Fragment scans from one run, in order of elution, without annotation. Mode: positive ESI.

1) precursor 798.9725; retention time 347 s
<peaks>
411.044/1000
184.073/806
605.070/464
217.019/361
739.566/205
605.099/185
613.527/140
</peaks>

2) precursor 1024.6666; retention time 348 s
<peaks>
1024.668/1000
520.507/617
1006.674/604
264.270/162
1006.638/140
844.615/101
538.506/99
502.506/69
490.491/47
830.690/46
184.075/45
844.649/31
538.523/30
682.560/28
520.561/22
1006.712/20
964.404/20
538.543/15
520.471/15
502.525/14
939.491/10
700.567/8
533.375/7
</peaks>

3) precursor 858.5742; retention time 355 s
<peaks>
858.581/1000
800.579/680
184.073/203
761.532/134
756.561/96
771.471/56
59.061/55
757.552/55
703.590/53
664.529/52
800.637/43
759.564/41
730.535/27
725.573/27
703.556/27
800.545/24
185.079/20
</peaks>

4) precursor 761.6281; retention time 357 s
<peaks>
703.572/1000
184.074/312
761.624/136
685.563/14
701.317/12
</peaks>

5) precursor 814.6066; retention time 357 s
<peaks>
756.552/1000
814.600/190
184.074/125
629.540/26
</peaks>

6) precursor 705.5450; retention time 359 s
<peaks>
184.074/1000
185.077/385
186.078/161
687.568/59
703.318/29
125.001/27
86.098/14
</peaks>

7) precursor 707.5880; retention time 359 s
<peaks>
707.584/1000
184.074/177
186.078/117
185.077/106
187.080/31
689.572/8
188.088/7
704.565/6
</peaks>

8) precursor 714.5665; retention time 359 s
<peaks>
703.571/1000
666.483/351
184.074/313
542.487/182
714.556/156
573.483/70
685.567/30
520.509/27
666.542/17
502.486/16
703.643/13
</peaks>

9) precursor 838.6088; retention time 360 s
<peaks>
780.552/1000
838.606/153
184.074/124
653.551/10
</peaks>

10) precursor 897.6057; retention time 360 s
<peaks>
703.574/1000
184.074/193
897.600/183
685.563/11
</peaks>

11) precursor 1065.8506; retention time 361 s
<peaks>
703.571/1000
725.554/754
1065.846/289
184.073/140
666.485/120
542.487/37
704.577/31
886.640/14
726.557/12
</peaks>

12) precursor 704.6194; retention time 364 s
<peaks>
184.074/1000
185.077/313
686.565/66
125.001/39
702.321/32
86.098/25
</peaks>

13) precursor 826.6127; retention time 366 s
<peaks>
768.551/1000
184.073/226
627.533/122
782.553/27
641.551/18
808.586/17
766.532/13
767.484/12
341.313/10
</peaks>

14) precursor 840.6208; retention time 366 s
<peaks>
782.567/1000
840.621/154
184.074/120
</peaks>

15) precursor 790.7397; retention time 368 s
<peaks>
369.351/1000
404.389/354
184.073/90
649.518/55
607.469/39
731.459/33
732.545/27
790.740/24
782.569/22
386.378/22
605.545/19
387.361/15
732.575/14
732.605/12
</peaks>

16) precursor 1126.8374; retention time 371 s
<peaks>
1126.840/1000
751.572/34
725.560/29
755.529/25
782.586/20
727.565/20
1123.179/20
775.039/18
832.590/15
783.569/14
775.537/14
736.063/14
733.571/14
782.563/14
806.530/13
766.538/12
806.572/10
804.547/10
165.091/10
726.575/10
725.600/10
705.613/10
184.075/8
732.585/8
704.560/8
752.558/8
1109.730/7
1095.323/7
</peaks>

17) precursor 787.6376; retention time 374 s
<peaks>
729.587/1000
184.074/358
727.568/158
728.478/37
767.546/22
185.076/20
758.026/19
728.452/19
668.492/18
785.065/15
668.519/12
733.548/11
744.549/11
</peaks>

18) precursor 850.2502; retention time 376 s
<peaks>
850.252/1000
355.072/403
371.102/243
445.120/149
429.088/139
815.212/137
281.049/93
341.019/84
799.172/64
503.107/61
577.125/45
519.139/40
806.574/37
184.072/32
267.001/32
223.063/31
297.080/23
359.019/22
792.572/20
225.047/16
299.070/16
285.008/12
593.154/11
792.598/11
429.111/9
768.522/9
207.035/7
792.550/7
</peaks>

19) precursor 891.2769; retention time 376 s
<peaks>
891.278/1000
833.587/633
832.580/274
184.073/81
59.063/73
831.539/33
614.553/18
832.629/16
828.556/16
830.916/15
86.099/12
829.554/12
829.031/9
820.580/9
828.573/8
646.492/8
631.572/8
614.522/8
</peaks>

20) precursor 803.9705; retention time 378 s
<peaks>
783.571/1000
782.566/976
184.073/667
784.572/314
745.478/81
745.556/78
621.487/74
185.077/63
758.590/17
125.001/14
186.076/11
</peaks>

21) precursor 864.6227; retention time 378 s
<peaks>
806.568/1000
864.621/139
184.073/105
</peaks>

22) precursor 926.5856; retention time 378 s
<peaks>
732.553/1000
926.581/240
184.073/104
</peaks>

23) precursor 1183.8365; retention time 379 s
<peaks>
1183.823/1000
804.554/840
782.566/506
780.545/350
758.563/337
783.572/314
806.558/272
759.570/193
805.547/168
760.569/158
793.605/150
784.563/146
718.585/140
792.576/140
781.556/135
828.563/133
806.580/130
745.479/112
767.564/106
184.070/105
621.483/97
622.485/93
829.557/78
805.575/77
744.552/68
805.518/63
791.578/62
597.493/59
</peaks>

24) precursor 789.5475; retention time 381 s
<peaks>
789.544/1000
782.564/159
184.072/105
478.327/83
502.315/59
526.323/57
599.499/47
661.432/25
502.337/20
124.999/18
784.566/17
496.334/17
730.488/17
604.544/14
761.431/13
759.594/13
758.555/13
575.511/12
185.077/11
526.349/11
760.592/11
661.412/10
758.592/9
575.488/8
523.348/7
761.583/6
661.924/6
649.442/6
</peaks>

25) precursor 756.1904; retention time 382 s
<peaks>
184.073/1000
185.079/58
732.546/47
125.000/32
</peaks>

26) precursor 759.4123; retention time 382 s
<peaks>
184.074/1000
185.076/328
757.136/175
125.000/104
184.963/63
86.098/46
497.342/44
496.340/36
184.851/34
576.505/26
503.332/19
166.063/18
502.327/15
184.867/13
479.331/11
478.330/11
</peaks>

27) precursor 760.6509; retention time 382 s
<peaks>
184.074/1000
185.076/567
186.078/337
758.135/143
125.000/76
86.098/36
497.345/28
498.346/23
577.511/16
</peaks>

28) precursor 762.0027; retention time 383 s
<peaks>
184.074/1000
185.076/415
186.078/300
187.080/42
125.000/38
759.144/28
86.098/22
</peaks>

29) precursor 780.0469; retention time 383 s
<peaks>
759.572/1000
758.568/669
184.074/513
760.573/472
721.480/306
597.486/202
185.077/57
575.508/55
780.046/25
146.982/20
186.076/19
478.325/13
</peaks>

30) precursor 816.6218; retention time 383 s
<peaks>
758.568/1000
184.074/144
816.621/137
</peaks>

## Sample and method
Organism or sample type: Homo sapiens
Study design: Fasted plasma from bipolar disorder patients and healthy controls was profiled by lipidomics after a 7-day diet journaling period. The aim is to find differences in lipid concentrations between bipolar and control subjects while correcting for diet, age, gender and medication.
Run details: method: positive mode QTOF; clinical group: healthy control; material: fasted plasma
Dataset: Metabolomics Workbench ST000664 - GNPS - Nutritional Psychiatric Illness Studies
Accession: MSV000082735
